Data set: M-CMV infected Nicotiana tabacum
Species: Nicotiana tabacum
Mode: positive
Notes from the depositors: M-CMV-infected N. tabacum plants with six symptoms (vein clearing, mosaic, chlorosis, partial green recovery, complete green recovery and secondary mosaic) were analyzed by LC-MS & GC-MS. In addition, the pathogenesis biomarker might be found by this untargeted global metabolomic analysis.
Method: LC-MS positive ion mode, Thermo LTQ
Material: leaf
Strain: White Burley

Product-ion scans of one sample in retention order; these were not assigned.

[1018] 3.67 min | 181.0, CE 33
strong (>30%): 133.0 134.0
medium (5-30%): 132.0 135.0 163.0
weak (<5%): 160.9 161.9

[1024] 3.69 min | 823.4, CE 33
strong (>30%): 643.4 661.3
medium (5-30%): 629.3 805.4
weak (<5%): 325.2 357.2 508.4

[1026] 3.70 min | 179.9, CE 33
strong (>30%): 131.9 132.9 134.0 163.0
medium (5-30%): 151.1 161.0 162.2
weak (<5%): 137.0 148.1 152.1

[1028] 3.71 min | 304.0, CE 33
strong (>30%): 286.8
medium (5-30%): 199.0 285.1
weak (<5%): 111.0 228.1 271.2

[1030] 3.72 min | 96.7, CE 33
strong (>30%): 96.0 96.9

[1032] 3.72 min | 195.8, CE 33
strong (>30%): 163.1 163.9
medium (5-30%): 177.1 178.0
weak (<5%): 133.9 134.9 179.0 181.8

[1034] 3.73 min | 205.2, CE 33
strong (>30%): 186.1 187.1
medium (5-30%): 149.0 169.2 170.1 188.1
weak (<5%): 174.0

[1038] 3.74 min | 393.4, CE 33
strong (>30%): 148.9 185.1 203.0 231.2 273.2 374.9
medium (5-30%): 150.0 201.0 213.2 274.3 279.6 280.3 281.2 303.2 333.4 334.5 348.3 375.7

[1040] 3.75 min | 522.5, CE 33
strong (>30%): 329.2 504.4
medium (5-30%): 192.0 328.1 330.3 331.3 503.5 505.5
weak (<5%): 164.2 193.1 227.2 311.4 313.2 324.3 325.2 457.4 458.4 502.6

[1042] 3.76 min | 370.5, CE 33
strong (>30%): 133.1 191.2 209.2 309.1 323.3 326.7 351.3 352.3 355.2
medium (5-30%): 147.0 173.1 282.9 307.2 310.4 325.2 337.0 342.3 353.3

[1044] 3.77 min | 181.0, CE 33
strong (>30%): 133.1 134.1
medium (5-30%): 132.4 135.0 162.0 163.0
weak (<5%): 149.0 160.9 164.1

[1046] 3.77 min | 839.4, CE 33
strong (>30%): 821.3
medium (5-30%): 659.5 788.6 789.4 802.4
weak (<5%): 554.5 627.4 658.6 677.4 803.5

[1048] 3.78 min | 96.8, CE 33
strong (>30%): 95.8 96.9

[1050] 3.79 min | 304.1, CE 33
strong (>30%): 286.9
medium (5-30%): 199.1
weak (<5%): 271.2 285.3

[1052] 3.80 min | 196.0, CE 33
strong (>30%): 163.9
medium (5-30%): 163.1 177.1 178.1 181.7
weak (<5%): 179.1

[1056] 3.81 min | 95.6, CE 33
strong (>30%): 95.0 95.8

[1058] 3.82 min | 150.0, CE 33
strong (>30%): 150.1
medium (5-30%): 121.9 123.0 131.0 131.9
weak (<5%): 130.0 133.0 148.1

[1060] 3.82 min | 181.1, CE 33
strong (>30%): 132.9 133.9 163.1
medium (5-30%): 132.1 135.1 162.2 164.2
weak (<5%): 149.1 161.2

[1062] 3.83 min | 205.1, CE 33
strong (>30%): 186.0 187.1
medium (5-30%): 149.0 169.0 170.0
weak (<5%): 188.1

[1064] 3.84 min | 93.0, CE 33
strong (>30%): 60.9 92.9
weak (<5%): 74.7 78.9

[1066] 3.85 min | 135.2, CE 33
strong (>30%): 88.9 134.9
weak (<5%): 103.0 107.0 117.1

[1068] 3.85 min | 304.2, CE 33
strong (>30%): 286.8
medium (5-30%): 199.1 285.3 286.1

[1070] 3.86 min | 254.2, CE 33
strong (>30%): 237.0
weak (<5%): 149.0

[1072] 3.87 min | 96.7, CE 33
strong (>30%): 96.9
weak (<5%): 69.0

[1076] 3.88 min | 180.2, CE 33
strong (>30%): 133.0 134.1 163.1
medium (5-30%): 131.9 135.0 160.9 162.1
weak (<5%): 148.0 151.0 180.2

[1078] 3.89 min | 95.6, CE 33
strong (>30%): 95.8
weak (<5%): 66.9

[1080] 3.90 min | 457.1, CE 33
strong (>30%): 191.1 439.1
medium (5-30%): 133.0 209.0 403.3 421.1

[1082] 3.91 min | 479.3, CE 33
strong (>30%): 435.4
medium (5-30%): 289.2 393.4 436.5
weak (<5%): 271.2 417.4 460.2

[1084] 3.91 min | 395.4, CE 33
strong (>30%): 153.0 185.1 233.1 275.2 377.4
medium (5-30%): 203.1 234.2 257.3 264.8 276.3 305.3 335.5 363.1 376.5 378.4
weak (<5%): 186.1 349.8 364.1

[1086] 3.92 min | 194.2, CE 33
strong (>30%): 166.0
medium (5-30%): 167.1
weak (<5%): 165.0

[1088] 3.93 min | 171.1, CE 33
strong (>30%): 88.9
medium (5-30%): 71.8 142.1 151.9 153.0
weak (<5%): 123.9 124.9 139.1 143.1

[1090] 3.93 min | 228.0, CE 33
strong (>30%): 211.0
medium (5-30%): 209.0
weak (<5%): 159.0 195.1 199.2

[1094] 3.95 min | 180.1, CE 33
strong (>30%): 132.0 133.0 134.0 163.1
medium (5-30%): 135.1 151.1 160.9 162.0
weak (<5%): 94.9 137.0 148.1 151.9 180.1

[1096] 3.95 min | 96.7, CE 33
strong (>30%): 95.9 96.9

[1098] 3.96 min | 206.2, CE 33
strong (>30%): 189.0
weak (<5%): 187.1

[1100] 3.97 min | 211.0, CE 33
strong (>30%): 149.0 178.0 193.1
medium (5-30%): 135.1 140.0 150.0 151.1 163.9 165.2 167.1 175.1 178.9 181.2 192.2 193.9
weak (<5%): 155.1 169.2 183.0

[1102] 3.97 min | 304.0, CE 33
strong (>30%): 135.0 286.8
medium (5-30%): 134.0 135.9 199.1 219.2 285.2
weak (<5%): 133.0 257.2 258.2 272.2 273.3 285.9

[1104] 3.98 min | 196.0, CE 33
strong (>30%): 150.0 163.9
medium (5-30%): 163.1
weak (<5%): 148.9

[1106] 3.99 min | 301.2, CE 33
strong (>30%): 133.0 134.0
medium (5-30%): 270.2 271.2

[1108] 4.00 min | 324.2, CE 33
strong (>30%): 190.2 294.2
medium (5-30%): 172.0 191.1 293.1 295.3
weak (<5%): 189.2

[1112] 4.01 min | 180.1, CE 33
strong (>30%): 133.1 134.0 163.0
medium (5-30%): 132.0 135.1 161.0 162.0
weak (<5%): 94.9 148.0 151.0 152.1 180.2

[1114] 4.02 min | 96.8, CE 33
strong (>30%): 96.9
weak (<5%): 68.0

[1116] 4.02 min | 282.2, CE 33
strong (>30%): 264.9
medium (5-30%): 163.0 264.3
weak (<5%): 145.0 207.0 263.5

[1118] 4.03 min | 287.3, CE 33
strong (>30%): 183.2 199.1 268.4 269.2
medium (5-30%): 111.1 172.0 187.2 200.9 225.1 226.2 230.4 251.2 254.0 255.1 258.2 259.2 260.2 270.3

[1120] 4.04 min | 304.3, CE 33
strong (>30%): 286.7
medium (5-30%): 199.1
weak (<5%): 285.2

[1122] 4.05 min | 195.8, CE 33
strong (>30%): 163.0 163.9
medium (5-30%): 134.1 177.0 178.1
weak (<5%): 135.0 166.9 179.0 181.9

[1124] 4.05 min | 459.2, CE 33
strong (>30%): 193.2 211.0
medium (5-30%): 135.0 175.2 423.2 441.4
weak (<5%): 133.1 231.0 440.6

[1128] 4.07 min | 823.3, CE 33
strong (>30%): 538.3 627.5 659.3 660.4 791.4 805.5
medium (5-30%): 506.3 611.4 628.5 642.6 643.4 661.4 668.6 700.2 773.4 789.5 803.5 804.8

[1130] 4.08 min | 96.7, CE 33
strong (>30%): 95.9 96.9

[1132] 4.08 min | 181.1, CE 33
strong (>30%): 133.0 134.0 163.0
medium (5-30%): 132.2 135.0
weak (<5%): 125.1 149.0 161.0 162.0 164.1

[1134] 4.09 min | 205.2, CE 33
strong (>30%): 186.1 187.1
medium (5-30%): 149.0 168.9 169.9
weak (<5%): 188.1

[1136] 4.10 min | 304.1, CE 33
strong (>30%): 286.5 287.2
medium (5-30%): 199.1 285.4

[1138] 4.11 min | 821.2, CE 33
strong (>30%): 627.4 659.4
medium (5-30%): 303.3 641.4 789.4 803.5
weak (<5%): 285.2 583.5

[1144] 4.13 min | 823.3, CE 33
strong (>30%): 627.4 659.3 660.4
medium (5-30%): 628.4 641.5 642.4 661.4 789.4 803.6 804.5
weak (<5%): 285.2 303.3 583.5 790.5

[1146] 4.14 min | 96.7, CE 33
strong (>30%): 96.8
weak (<5%): 68.9

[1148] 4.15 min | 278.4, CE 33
strong (>30%): 233.2
medium (5-30%): 91.0 105.0 116.9 155.0 191.1 234.2
weak (<5%): 205.0

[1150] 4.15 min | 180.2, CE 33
strong (>30%): 133.0 134.0 163.0
medium (5-30%): 132.0 135.0 161.0 162.1
weak (<5%): 148.0 180.1

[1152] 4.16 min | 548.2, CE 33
strong (>30%): 531.2
weak (<5%): 414.2

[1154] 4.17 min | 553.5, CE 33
strong (>30%): 245.2 331.3
medium (5-30%): 203.0 246.3 311.1 332.4 374.2 491.3 509.5 510.6 535.2
weak (<5%): 202.1 287.3 312.3 373.3 492.5 508.7 536.5

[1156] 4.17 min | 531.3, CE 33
strong (>30%): 189.9 222.2 236.2 252.1 369.0 414.2
medium (5-30%): 172.1 174.1 206.1 235.3 251.2 352.1 413.5
weak (<5%): 208.1 217.2 218.1 234.1 308.3

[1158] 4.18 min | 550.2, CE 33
strong (>30%): 532.2
weak (<5%): 387.3

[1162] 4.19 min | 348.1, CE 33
strong (>30%): 331.1
medium (5-30%): 209.2 313.0
weak (<5%): 227.0

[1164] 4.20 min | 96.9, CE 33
strong (>30%): 96.9
weak (<5%): 68.9

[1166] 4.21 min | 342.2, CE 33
strong (>30%): 325.1

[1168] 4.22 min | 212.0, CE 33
strong (>30%): 195.0

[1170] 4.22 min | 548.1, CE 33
strong (>30%): 531.4
medium (5-30%): 414.3 530.6
weak (<5%): 529.2

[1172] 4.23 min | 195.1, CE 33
strong (>30%): 134.0
medium (5-30%): 133.2 135.0

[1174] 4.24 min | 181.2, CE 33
strong (>30%): 133.0 134.0 163.1
medium (5-30%): 132.2 135.0 149.0 162.1
weak (<5%): 136.0 161.0 164.1

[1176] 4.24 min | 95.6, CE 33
strong (>30%): 95.0 95.8

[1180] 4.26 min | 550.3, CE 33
strong (>30%): 190.1 351.9
medium (5-30%): 173.9 353.1 532.2
weak (<5%): 172.1 191.2 350.6 531.2 533.3

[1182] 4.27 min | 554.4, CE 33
strong (>30%): 374.2 375.2 510.3 511.4
medium (5-30%): 376.2

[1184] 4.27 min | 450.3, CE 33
strong (>30%): 433.3

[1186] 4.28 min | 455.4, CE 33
strong (>30%): 327.3
medium (5-30%): 257.3 293.4 328.3 367.2 385.3 411.3 412.2 436.4 437.4 438.5
weak (<5%): 218.8 239.2 311.3 368.1 384.1 393.6 410.4

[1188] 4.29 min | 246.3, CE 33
strong (>30%): 228.3
medium (5-30%): 88.0 102.0 106.0 229.4
weak (<5%): 202.2
